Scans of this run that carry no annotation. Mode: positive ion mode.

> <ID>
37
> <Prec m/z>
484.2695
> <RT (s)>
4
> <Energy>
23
m/z,Height
484.2750,100
182.9413,64
164.9332,60
228.2831,58
110.8498,56
216.0770,54
140.8849,53

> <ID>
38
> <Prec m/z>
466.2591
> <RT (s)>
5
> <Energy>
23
m/z,Height
174.1962,100
252.9240,91
128.8359,85
61.9847,85
54.9435,84

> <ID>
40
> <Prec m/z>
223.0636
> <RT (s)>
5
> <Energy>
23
m/z,Height
223.0637,100
58.0208,15
89.8660,15
106.1302,15

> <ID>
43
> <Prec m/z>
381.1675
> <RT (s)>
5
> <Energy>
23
m/z,Height
381.1673,100
76.0766,7
292.0399,7
117.1518,7

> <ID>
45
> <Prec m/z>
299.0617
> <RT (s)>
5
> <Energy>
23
m/z,Height
299.0626,100
59.1221,68
111.8090,61
58.6932,61
59.2513,58
136.0275,57

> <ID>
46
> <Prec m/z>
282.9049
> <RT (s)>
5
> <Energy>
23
m/z,Height
118.0161,100
254.1170,86

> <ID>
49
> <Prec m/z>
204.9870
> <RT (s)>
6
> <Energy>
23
m/z,Height
204.9870,100
202.0656,13
113.8799,9
109.0467,8

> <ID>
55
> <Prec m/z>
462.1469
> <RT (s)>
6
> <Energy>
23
m/z,Height
343.7618,100
182.8216,89
349.0338,84
385.8761,79
53.0053,71

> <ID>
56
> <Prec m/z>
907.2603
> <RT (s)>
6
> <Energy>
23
m/z,Height
430.0905,100
202.0656,87
312.2625,66
139.9143,59
401.7520,59
746.0831,59
248.9553,59
291.3475,58
134.1453,55

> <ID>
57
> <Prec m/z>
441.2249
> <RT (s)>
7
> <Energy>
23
m/z,Height
202.0656,100
153.0383,65
199.2418,64
62.2005,60
97.2682,59
228.5562,55
53.8041,53
65.8007,52

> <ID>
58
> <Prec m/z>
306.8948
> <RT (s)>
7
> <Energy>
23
m/z,Height
202.0657,100
97.8696,78
159.8356,72
137.1220,59

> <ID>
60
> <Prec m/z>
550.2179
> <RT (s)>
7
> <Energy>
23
m/z,Height
99.5098,100
209.2078,90
128.4214,79
183.3503,79
175.1767,78
77.4286,77
73.4967,77
144.1987,77
91.2439,76
84.4775,71

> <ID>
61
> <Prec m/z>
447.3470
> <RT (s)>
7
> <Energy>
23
m/z,Height
56.9072,100
293.9695,89
346.1591,87
265.9349,87
174.0425,85
221.0725,85

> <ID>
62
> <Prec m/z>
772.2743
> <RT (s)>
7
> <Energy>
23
m/z,Height
461.9463,100
673.6212,90
144.8766,90
199.7611,84
379.8239,83
572.8376,82
689.7235,81

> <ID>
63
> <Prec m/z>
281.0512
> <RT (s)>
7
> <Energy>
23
m/z,Height
281.0512,100
105.0022,28
77.0352,27
114.0021,26
55.0569,24

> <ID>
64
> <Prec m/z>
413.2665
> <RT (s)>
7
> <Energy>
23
m/z,Height
413.2661,100
213.9326,18
265.0068,18
88.9345,18
112.8394,18
73.9248,17

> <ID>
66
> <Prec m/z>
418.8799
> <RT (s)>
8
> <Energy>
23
m/z,Height
150.9107,100
386.0027,97
206.0077,96
355.8997,95
123.0083,91
115.9734,89
349.0525,85
265.9760,80
75.0116,79
104.1135,76
192.9897,72

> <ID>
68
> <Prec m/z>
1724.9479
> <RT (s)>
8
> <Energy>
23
m/z,Height
202.0657,100
945.4694,80
1165.4221,77
927.7599,75
198.5160,72
1337.1074,71
190.7516,71
1351.1661,68
268.8000,67
818.1838,65
812.7611,64
286.0133,62

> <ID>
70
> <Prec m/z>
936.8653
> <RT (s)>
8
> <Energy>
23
m/z,Height
813.9913,100
411.2976,97
270.0538,88
702.6324,87
282.8427,85
214.8465,82
161.2002,81
542.0715,80

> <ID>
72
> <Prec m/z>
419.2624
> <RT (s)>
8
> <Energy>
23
m/z,Height
248.0340,100
320.8562,76
103.1262,74
359.3691,72
88.9781,71
150.9080,69
177.9473,68

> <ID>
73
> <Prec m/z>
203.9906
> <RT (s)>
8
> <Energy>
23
m/z,Height
203.9908,100
94.1058,16
104.9959,15

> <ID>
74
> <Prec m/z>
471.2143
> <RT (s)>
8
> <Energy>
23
m/z,Height
471.2144,100
190.7011,21
177.1461,20
66.6069,20
139.5868,19
64.8040,19
63.5066,19
165.5091,19
52.3052,18
213.0313,17

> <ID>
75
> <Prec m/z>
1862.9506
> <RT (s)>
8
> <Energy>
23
m/z,Height
202.0888,100
202.7041,60
1234.7656,59
752.6622,59
899.1641,58
191.7159,55
678.0026,55
151.8902,54
619.1524,54

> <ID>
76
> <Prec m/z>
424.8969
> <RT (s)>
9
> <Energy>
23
m/z,Height
202.0656,100
135.0631,59
222.7827,58
51.0334,55
197.0690,54
78.9127,52

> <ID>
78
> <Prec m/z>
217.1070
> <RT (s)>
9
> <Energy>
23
m/z,Height
217.1069,100
155.0704,28
166.1576,17

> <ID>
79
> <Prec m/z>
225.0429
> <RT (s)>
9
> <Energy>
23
m/z,Height
225.0434,100
202.0658,69
156.8651,36
92.9081,34

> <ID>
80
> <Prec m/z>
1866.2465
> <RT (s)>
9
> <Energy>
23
m/z,Height
213.4360,100
162.5117,93
678.0457,92
318.4171,92
832.3317,90
1666.5618,89
165.2433,89
554.1320,88
270.3922,87
311.8777,86
187.1036,86
182.7419,84
256.8778,83
783.9219,83

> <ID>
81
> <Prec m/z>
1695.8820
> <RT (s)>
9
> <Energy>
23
m/z,Height
1568.6492,100
180.3518,80
232.0673,74
485.5973,70
296.1844,67
554.7990,67

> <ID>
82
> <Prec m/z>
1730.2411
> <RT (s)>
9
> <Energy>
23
m/z,Height
545.0170,100
434.4624,96
855.0759,87
302.8476,84
846.8509,82
582.7676,79
302.8272,78
731.7460,76
171.4838,75
206.8791,75
253.4033,71

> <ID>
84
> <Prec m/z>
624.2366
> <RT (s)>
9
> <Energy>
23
m/z,Height
137.9612,100
93.0258,82
117.9847,79
69.9245,78
115.0164,71

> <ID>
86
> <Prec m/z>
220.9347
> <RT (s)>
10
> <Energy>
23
m/z,Height
90.9766,100
94.1241,26

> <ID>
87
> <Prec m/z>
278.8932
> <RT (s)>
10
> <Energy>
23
m/z,Height
129.9875,100
273.0982,93
92.8726,84

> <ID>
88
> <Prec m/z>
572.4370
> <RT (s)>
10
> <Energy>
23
m/z,Height
162.0793,100
544.1033,87
311.2378,85
112.9456,85

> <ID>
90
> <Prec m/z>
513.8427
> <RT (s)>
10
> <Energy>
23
m/z,Height
430.2482,100
373.2078,98
103.0866,96
103.1301,93
270.9937,89

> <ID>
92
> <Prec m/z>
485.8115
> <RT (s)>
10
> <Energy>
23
m/z,Height
238.1157,100
302.3921,92
171.1157,92
349.5373,88
79.3040,84
54.3505,83
57.4910,81
129.8450,79
66.7543,79

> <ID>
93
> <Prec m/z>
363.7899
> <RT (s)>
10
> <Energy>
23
m/z,Height
75.0990,100
278.7294,100
324.2079,95

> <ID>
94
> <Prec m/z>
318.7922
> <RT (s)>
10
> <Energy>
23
m/z,Height
237.7339,100
86.3356,99
50.5062,94
153.7661,94
138.9275,93
58.7140,91
191.5271,83
132.2760,81
109.9398,80
122.6232,78

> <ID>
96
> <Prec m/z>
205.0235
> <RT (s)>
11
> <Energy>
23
m/z,Height
205.0232,100
176.9924,15
88.9781,14
143.0231,10

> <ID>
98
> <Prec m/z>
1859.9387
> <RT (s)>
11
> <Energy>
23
m/z,Height
303.5361,100
226.2458,96
207.8034,94
220.8526,93
569.2414,93
196.0429,85
174.7574,83

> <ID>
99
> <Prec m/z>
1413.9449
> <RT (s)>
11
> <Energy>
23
m/z,Height
1228.9834,100
1358.2052,93
351.2282,83
192.2227,78
257.1920,73

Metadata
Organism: Homo sapiens
Instrument: Thermo Orbitrap Exploris 240
Study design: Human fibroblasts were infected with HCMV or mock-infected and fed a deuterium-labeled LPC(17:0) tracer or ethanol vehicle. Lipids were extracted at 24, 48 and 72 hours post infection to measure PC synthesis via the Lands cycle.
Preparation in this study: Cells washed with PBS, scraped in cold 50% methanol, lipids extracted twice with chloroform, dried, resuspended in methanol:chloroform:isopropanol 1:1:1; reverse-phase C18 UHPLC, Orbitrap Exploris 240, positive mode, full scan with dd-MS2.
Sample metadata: time: 72 hours post infection; strain: HFF-hTERT fibroblasts; material: cultured fibroblast cells; treatment: HCMV infection (TB40/E-GFP)
Title: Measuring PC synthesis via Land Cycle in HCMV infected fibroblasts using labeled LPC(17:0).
